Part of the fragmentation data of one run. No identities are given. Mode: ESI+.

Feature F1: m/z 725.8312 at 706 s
strong (>30%): 725.8313
medium (5-30%): 409.2680 438.2889 447.2931 467.3101 496.3311 679.4583
weak (<5%): 117.0944 157.1074 175.1360 186.1271 233.1770 313.2004 331.2102 351.2269 371.2404 380.2477 380.7499 389.2513 409.7696 438.7914 448.2950 467.8119 496.8317 505.3345 525.3519 525.8523 554.3712 554.8715 563.3752 583.3929 583.8959 612.4136 621.4166 622.4197 680.4634

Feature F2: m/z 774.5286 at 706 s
strong (>30%): 774.5305
medium (5-30%): 482.3142 725.4954 725.8300 726.1664
weak (<5%): 117.0939 175.1355 380.2462 389.2521 395.2522 409.2655 419.2634 424.2709 438.2889 447.2931 453.2941 453.7960 467.3119 467.8100 477.3003 482.8185 496.3296 511.3350 511.8375 525.3544 540.3589 554.3704 569.3766 569.8801 593.3863 651.4260 679.4587 709.4713 726.5022 737.4996 767.5056

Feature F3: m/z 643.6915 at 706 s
strong (>30%): 117.0947 175.1349 380.7480 409.2684 438.2939 447.2912 454.2869 461.2926 467.3099 467.8106 489.3211 496.3347 518.3442 519.3260 525.3489 525.8506 541.3470 555.3755 570.8640 584.3774 621.4203 640.4086 640.9152 641.4249 641.6785 641.9287
medium (5-30%): 396.2382 403.2517 460.3003 496.8286 505.3318 547.8692 577.3813 583.3941 606.4041 634.4343

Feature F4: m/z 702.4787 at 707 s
strong (>30%): 87.0480 117.0959 157.1069 175.1366 215.1492 226.9548 377.2140 389.2514 409.2699 409.7740 424.2741 431.2789 438.2871 438.7900 447.2887 467.3107 467.8125 482.3119 496.3333 505.3311 525.3521 554.3752 554.8771 563.3716 621.4152 679.4644 698.9554 699.4634 699.9686 700.2137 700.4655 700.7160 700.9673 702.4799

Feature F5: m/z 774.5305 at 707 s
strong (>30%): 774.5305
medium (5-30%): 453.2946 725.4977 725.8349
weak (<5%): 99.0842 117.0941 157.1250 175.1366 186.1270 380.2478 389.2505 395.2523 409.2675 419.2612 424.2768 438.2910 447.2942 453.7946 467.3100 482.3161 496.3290 505.3378 511.3356 511.8366 525.3501 525.8515 540.3572 563.3740 569.3796 598.3982 621.4183 679.4601 709.4688 726.1668 737.5009 767.5096

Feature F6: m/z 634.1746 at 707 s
strong (>30%): 634.1759
medium (5-30%): 158.9686 226.9541 409.2679 630.6704 631.4014
weak (<5%): 395.2511 416.2680 424.2707 431.2792 435.2569 438.2726 446.2885 453.2887 461.2920 467.3021 482.8228 489.3165 493.2991 496.3249 504.3204 505.3386 511.3466 518.3478 525.3450 533.3451 554.8713 562.3741 576.3795 583.8916 612.9192 621.4300 630.9183 631.1750 632.4121

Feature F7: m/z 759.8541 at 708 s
strong (>30%): 759.8552
medium (5-30%): 489.3215 496.3321 740.1735 740.5097 740.8416
weak (<5%): 117.0944 157.1254 175.1370 373.2401 375.2340 380.2466 389.2528 402.2603 409.2682 431.2815 433.2796 438.2921 447.2954 460.3038 467.3086 467.8080 491.3201 505.3326 518.3445 525.3492 547.3629 549.3631 563.3755 607.4033 621.4173 665.4425 679.4562 723.4852 737.4980 741.1768

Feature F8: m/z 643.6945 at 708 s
strong (>30%): 409.2657 431.2783 438.2894 447.2932 496.3292 525.3491 554.3705 640.4140 640.9127 641.4201 641.6832 641.9254
medium (5-30%): 117.0942 375.2294 380.2501 389.2511 402.2638 460.2916 467.3121 489.3279 504.3297 512.3309 518.3448 541.3565 547.3682 547.8652 554.8698 570.3701 570.8734 576.3826 577.3773 583.3950 595.3709 642.1823

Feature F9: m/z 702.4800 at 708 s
strong (>30%): 117.0942 157.1261 226.9542 380.2492 447.2942 467.3091 496.3290 621.4045 681.9543 682.2097 698.9620 699.4630 699.9661 700.2165 700.4728 700.7177 702.4844
medium (5-30%): 133.0894 175.1356 351.2289 371.2436 409.2696 409.7698 438.2891 460.3027 467.8091 525.3475 554.8707 612.4156 635.4146 679.4621

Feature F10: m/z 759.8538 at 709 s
strong (>30%): 759.8552
medium (5-30%): 117.0944 431.2820 438.2877 460.3026 467.3108 489.3238 723.4854 740.1756 740.5137 740.8417
weak (<5%): 99.0845 175.1369 233.1766 380.2468 389.2530 402.2625 409.2684 431.7830 433.2756 447.2942 491.3182 496.3325 505.3369 518.3434 518.8472 525.3505 547.3679 547.8636 554.3720 607.4007 621.4163 665.4437 679.4630 737.4956 756.9973

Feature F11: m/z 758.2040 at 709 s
strong (>30%): 740.1743 754.8460 755.1818 755.5173 755.8530
medium (5-30%): 99.0838 117.0946 157.1254 175.1361 373.2408 380.2508 389.2516 402.2610 409.2680 431.2824 433.2787 438.2895 447.2955 460.3041 467.3111 489.3217 491.3192 496.3341 505.3332 518.3464 525.3554 547.3645 563.3772 607.4042 621.4174 665.4453 679.4594 723.4838 737.5039 740.5054 756.1918

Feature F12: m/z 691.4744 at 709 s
strong (>30%): 688.9579 689.2073 689.4541 689.9558 691.4645
medium (5-30%): 99.0839 117.0939 175.1357 380.2518 409.7704 431.2804 432.2749 438.2893 438.7957 439.2827 446.2875 467.3135 468.2990 489.3263 496.3276 497.3304 504.3283 555.3718 570.3660 591.3914 651.4243 670.9514 678.2036 688.4658 689.7100

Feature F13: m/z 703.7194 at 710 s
strong (>30%): 703.7224
medium (5-30%): 117.0947 157.1250 158.9684 175.1364 186.1271 226.9527 389.2494 409.2647 431.2776 438.2894 438.7914 447.2931 460.3032 467.3111 467.8101 496.3252 505.3228 519.3298 525.3510 547.3694 555.3627 563.3631 583.3963 621.4145 627.4137 641.4313 679.4507 699.9755 700.4647 701.4776

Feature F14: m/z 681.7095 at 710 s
strong (>30%): 678.2021 678.4532 681.7068
medium (5-30%): 117.0951 133.0884 446.2892 475.3092 497.3228 504.3273 519.3383 526.3420 613.4041 620.4126 667.1898 667.4568 677.9515 678.7047 678.9551 679.4579
weak (<5%): 87.0497 89.0635 99.0846 439.2824 461.2898 468.3064 483.3093 490.3129 526.8410 541.3422 555.3650 562.3696 563.3743 591.3967 642.9319

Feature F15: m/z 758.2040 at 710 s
strong (>30%): 117.0944 157.1262 175.1359 233.1783 380.2460 389.2542 402.2595 409.2681 431.2812 433.2776 438.2911 460.3035 467.3094 489.3215 491.3167 496.3312 505.3349 518.3429 518.8477 525.3503 547.3630 563.3774 621.4166 665.4459 679.4591 723.4824 737.4988 740.1734 740.5024 754.8478 755.1832 755.5203 755.8518 756.4977
medium (5-30%): 373.2404 607.4011

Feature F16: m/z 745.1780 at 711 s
strong (>30%): 725.4969 725.8318 745.1796
medium (5-30%): 117.0944 380.2468 389.2509 409.2656 438.2883 447.2941 467.3099 496.3339 505.3324 525.3532 563.3747 621.4175 679.4613 726.1657 726.4985 737.5012 741.5115
weak (<5%): 87.0490 175.1339 186.1274 351.2256 371.2399 380.7502 438.7906 467.8115 496.8321 525.8539 554.3705 554.8690 583.3917 622.4227 726.8382 741.8472

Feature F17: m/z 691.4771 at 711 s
strong (>30%): 117.0940 525.3530 583.3873 621.4142 670.9508 688.9561 689.2106 689.4534 689.7152 691.4742
medium (5-30%): 157.1252 175.1350 177.1157 226.9541 388.2438 409.2693 417.2713 438.2784 453.2883 461.2958 467.3114 475.3017 511.3343 518.3410 526.3430 526.8500 554.3729 577.3806 584.3774 642.4189 643.4260 679.4515 689.9609

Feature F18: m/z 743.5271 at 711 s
strong (>30%): 740.1735 740.5068 740.8419 741.1760
medium (5-30%): 117.0952 380.2486 389.2522 409.2692 438.2889 438.7896 447.2923 467.3104 496.3290 496.8315 505.3356 525.3513 554.3713 563.3759 621.4158 679.4595 725.4960 725.8328 726.1682 726.5061 737.5030 741.5094
weak (<5%): 157.1241 175.1361 233.1762 409.7687 467.8128 525.8519 554.8745 583.3934 740.7441 741.8417

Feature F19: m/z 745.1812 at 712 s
strong (>30%): 745.1797
medium (5-30%): 117.0944 380.2481 389.2530 409.2685 438.2895 447.2937 467.3109 496.3308 525.3545 679.4623 725.4989 725.8313 726.1676 726.5010 737.5004
weak (<5%): 175.1354 186.1276 233.1776 351.2285 371.2450 409.7701 438.7886 467.8109 496.8336 505.3326 525.8541 554.3701 554.8753 563.3747 583.3912 621.4179 680.4655 726.8307 738.5029 741.5148

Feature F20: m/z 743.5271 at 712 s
strong (>30%): 740.1746 740.5078 740.8424 741.1761
medium (5-30%): 117.0938 175.1364 380.2472 389.2517 409.2680 438.2902 438.7923 447.2942 467.3095 496.3313 496.8343 505.3335 525.3542 554.3713 563.3760 621.4164 679.4610 725.4977 725.8339 726.1671 737.5005 740.2391 741.5097
weak (<5%): 99.0845 186.1268 467.8102 525.8522 583.3946 726.5009 738.5018 739.9879 740.7474

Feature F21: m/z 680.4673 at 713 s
strong (>30%): 677.4058 677.9522 678.2050 678.4529 678.7045 678.9587
medium (5-30%): 115.0797 117.0949 133.0881 175.1346 380.2434 431.2789 439.2890 446.2894 467.3148 468.3018 496.3277 496.8333 504.3318 511.3330 525.3424 526.3409 533.3463 554.3788 555.3677 569.8773 583.3835 653.4084 677.2178 677.6996 680.4670

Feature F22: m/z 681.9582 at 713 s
strong (>30%): 681.9576
medium (5-30%): 133.0897 403.2488 446.2841 533.3501 577.3732 591.3917 678.1999 678.4482 678.6995 678.9544
weak (<5%): 157.1256 186.1264 233.1769 313.1985 389.2496 395.2544 409.7697 410.2584 417.2598 419.2603 460.3019 475.3080 482.3095 496.3300 497.3228 511.3296 525.3492 526.3426 562.3814 570.3698 613.8970 620.4068 679.4423

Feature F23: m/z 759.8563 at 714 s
strong (>30%): 759.8559
medium (5-30%): 460.3042 489.3228
weak (<5%): 117.0944 175.1361 186.1264 373.2405 380.2467 389.2521 402.2603 409.2685 431.2831 431.7827 433.2790 438.2911 447.2938 460.8053 467.3113 467.8118 489.8262 491.3199 496.3306 496.8300 505.3333 518.3444 525.3522 547.3630 563.3764 576.3851 583.3926 607.4008 621.4179 665.4470 679.4573 723.4849 737.4997

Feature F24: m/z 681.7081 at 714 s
strong (>30%): 681.7062
medium (5-30%): 447.2908 678.1996 678.4565 678.7056 679.4506
weak (<5%): 115.0797 117.0931 144.0804 175.1375 381.2375 395.2554 403.2521 417.2626 425.2603 438.7933 446.2861 453.7938 461.2951 468.2948 475.3084 497.3284 533.3444 548.3517 562.3706 584.3795 591.3898 621.4149 667.4423 677.9523 678.9542

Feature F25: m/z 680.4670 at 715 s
strong (>30%): 117.0955 447.2961 467.3090 525.3497 677.4073 677.9509 678.2015 678.4531 678.7024 680.4645
medium (5-30%): 175.1366 186.1266 226.9541 389.2437 409.2762 410.2604 438.2931 439.2815 460.3017 467.8063 497.3240 505.3363 511.3378 548.3541 554.3723 562.3672 591.3924 621.4149 667.4211 678.9579

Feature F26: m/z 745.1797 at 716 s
strong (>30%): 745.1798
medium (5-30%): 409.2671 438.2898 447.2939 467.3104 496.3312 505.3352 525.3515 679.4575 725.4974 725.8333 737.5005
weak (<5%): 117.0944 157.1257 175.1364 186.1270 313.2014 351.2264 371.2416 380.2480 380.7483 389.2525 409.7704 438.7927 467.8124 496.8329 525.8541 554.3726 554.8760 563.3755 583.3931 612.4137 621.4184 680.4631 726.1686 738.5032

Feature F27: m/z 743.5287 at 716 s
strong (>30%): 117.0943 389.2536 409.2698 438.2901 447.2943 467.3111 496.3305 505.3360 525.3523 554.3723 563.3752 621.4161 679.4605 725.8333 737.5019 740.1757 740.5053 740.8439
medium (5-30%): 157.1257 175.1361 186.1280 233.1768 380.2487 409.7723 438.7933 467.8124 496.8328 525.8526 554.8760 583.3961 612.4140 680.4645 725.4980 738.5045 740.2448 741.1810

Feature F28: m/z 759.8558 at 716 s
strong (>30%): 759.8561
weak (<5%): 99.0843 117.0945 175.1362 373.2399 375.2360 380.2482 389.2522 402.2618 409.2671 431.2824 431.7826 433.2778 438.2888 447.2946 460.3036 460.8054 467.3113 467.8119 489.3226 489.8249 491.3206 496.3326 496.8327 505.3371 518.3437 525.3506 547.3641 547.8651 554.3745 607.4037 621.4196 665.4469 679.4581 723.4837 737.5015

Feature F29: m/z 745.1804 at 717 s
strong (>30%): 745.1801
medium (5-30%): 409.2689 438.2896 447.2933 467.3102 496.3312 505.3354 525.3531 679.4604 737.5015
weak (<5%): 99.0842 117.0948 175.1364 186.1278 351.2292 371.2434 380.2473 380.7491 389.2520 409.7718 438.7910 467.8119 496.8314 525.8553 554.3726 554.8734 563.3757 583.3936 583.8945 612.4131 621.4186 680.4637 725.4975 725.8342 726.1685 738.5035

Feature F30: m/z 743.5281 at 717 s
strong (>30%): 117.0949 175.1362 186.1275 233.1780 380.2475 389.2533 409.2698 409.7714 438.2903 438.7924 447.2937 467.3115 467.8127 496.3333 496.8331 505.3350 525.3538 525.8526 554.3710 563.3766 621.4174 679.4607 725.5001 737.5015 738.5056 740.1736 740.5061 740.8428 741.1747
medium (5-30%): 351.2281 371.2428 554.8766 583.3954 680.4609 725.8326 740.2459

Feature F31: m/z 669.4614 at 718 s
strong (>30%): 226.9550 665.9557 666.2039 666.4569 666.7013 666.9472 667.1926 667.4456
medium (5-30%): 115.0778 117.0962 175.1358 177.1174 380.2495 389.2535 405.2482 417.2692 424.2691 425.2639 438.2902 439.2781 446.2888 489.3192 496.3325 504.3271 505.3304 511.3323 525.3546 533.3509 540.3599 562.3680 569.3748 576.3875 598.3940 612.4125 667.6957 667.9498

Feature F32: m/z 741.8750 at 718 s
strong (>30%): 117.0948 175.1360 186.1279 380.2478 389.2528 409.2683 409.7693 438.2890 438.7915 447.2936 467.3106 467.8109 496.3307 496.8337 505.3349 525.3521 525.8561 554.3737 554.8757 563.3777 583.3941 621.4177 679.4593 737.5022 738.5015 740.1771
medium (5-30%): 233.1771 313.2001 331.2111 351.2277 371.2414 380.7499 583.8993 612.4144 680.4640 740.2448

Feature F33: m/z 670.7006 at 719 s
strong (>30%): 670.7017
medium (5-30%): 667.1964 667.4522
weak (<5%): 117.0956 175.1367 388.2457 389.2413 395.2582 403.2547 410.2593 417.2658 424.2708 431.2696 438.2926 446.2894 453.2971 460.3000 467.3093 475.3063 482.3130 490.3151 496.3318 504.3241 505.3217 511.8426 518.3389 525.3527 526.3444 533.3494 554.3763 562.3701 563.3724 577.3737 591.3962 599.3928

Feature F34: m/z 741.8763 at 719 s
strong (>30%): 117.0948 175.1360 186.1272 380.2481 389.2526 409.2681 409.7693 438.2901 438.7901 447.2948 467.3108 467.8112 496.3322 496.8321 505.3351 525.3528 525.8554 554.3735 554.8754 563.3779 583.3920 621.4185 679.4602 737.5029 738.5067 740.1746 740.2422
medium (5-30%): 157.1075 157.1248 233.1772 313.2008 351.2273 371.2453 380.7495 583.8947 612.4160

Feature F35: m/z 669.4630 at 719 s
strong (>30%): 226.9545 665.9592 666.2105 666.4590 666.7065 666.9514 667.2018 667.4481
medium (5-30%): 99.0852 117.0948 157.1257 158.9679 175.1344 375.2377 380.2424 409.2636 446.2863 453.2995 461.2983 467.3154 489.3230 490.3157 505.3361 525.3561 533.3411 541.3452 548.3519 569.3772 606.3943 621.4199 667.1032 667.7000 667.9485

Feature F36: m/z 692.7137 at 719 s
strong (>30%): 692.7138
medium (5-30%): 117.0955 380.2490 409.2694 438.2920 447.2943 460.3034 467.3049 467.8141 496.3310 496.8291 525.3510 554.3722 612.4142 689.4523 690.4574
weak (<5%): 133.0888 233.1760 351.2240 433.2702 438.7927 547.3594 549.3511 554.8777 563.3735 583.3948 583.8916 584.3896 621.4121 679.4585 690.7986

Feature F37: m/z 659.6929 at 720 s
strong (>30%): 659.6937
medium (5-30%): 656.1917 656.4402 656.6952 656.9405
weak (<5%): 117.0955 175.1361 388.2473 395.2528 410.2588 417.2675 417.7698 424.2747 431.2854 432.2758 438.2912 446.2925 447.2868 453.2945 468.3028 482.3159 489.3301 504.3309 505.3333 511.8339 526.3446 533.3486 540.3543 540.8564 555.3654 562.3717 569.3762 591.3884 645.1840 655.9404 657.1967

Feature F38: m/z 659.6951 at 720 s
strong (>30%): 659.6953
medium (5-30%): 656.1899 656.4406 656.6915
weak (<5%): 117.0942 133.0898 389.2473 395.2535 409.2700 410.2579 417.2732 438.2929 439.2816 439.7823 446.2901 453.2943 468.2989 475.3108 482.3161 496.3283 504.3238 505.3372 511.8430 521.3308 526.3430 540.3572 562.3725 569.3799 577.3786 598.3995 644.9351 645.1876 651.4254 655.9317 656.9418 657.1997

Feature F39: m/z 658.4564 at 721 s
strong (>30%): 655.9401 656.1896 656.4424 656.6872
medium (5-30%): 117.0927 347.2115 373.2388 389.2522 409.2686 431.2824 438.2831 446.2845 447.2920 453.2993 468.3004 475.3114 482.3188 489.3282 496.3300 504.3276 518.3505 533.8482 540.3567 554.3685 562.3708 563.3740 577.3718 583.3851 613.4106 621.4194 627.4236 656.9464

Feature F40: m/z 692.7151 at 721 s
strong (>30%): 692.7169
medium (5-30%): 117.0950 409.2723 438.2897 438.7885 447.2933 460.3060 467.3114 467.8081 468.3062 496.3302 525.3504 554.3738 554.8781 583.3932 669.4021 679.4591 690.1252 690.4527 690.7991
weak (<5%): 157.1257 226.9528 375.2332 431.2785 584.3877 607.3884 665.4386 689.4512

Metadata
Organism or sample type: Mus musculus
MS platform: impact
Infection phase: post
Latitude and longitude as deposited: 32.84 N, 117.26 W
Method: LC-MS C18 positive ESI, maXis Impact
Extract: 50% methanol
Health: healthy
Treatment: uninfected control
Time: day 17 post-infection
Material: feces
MassIVE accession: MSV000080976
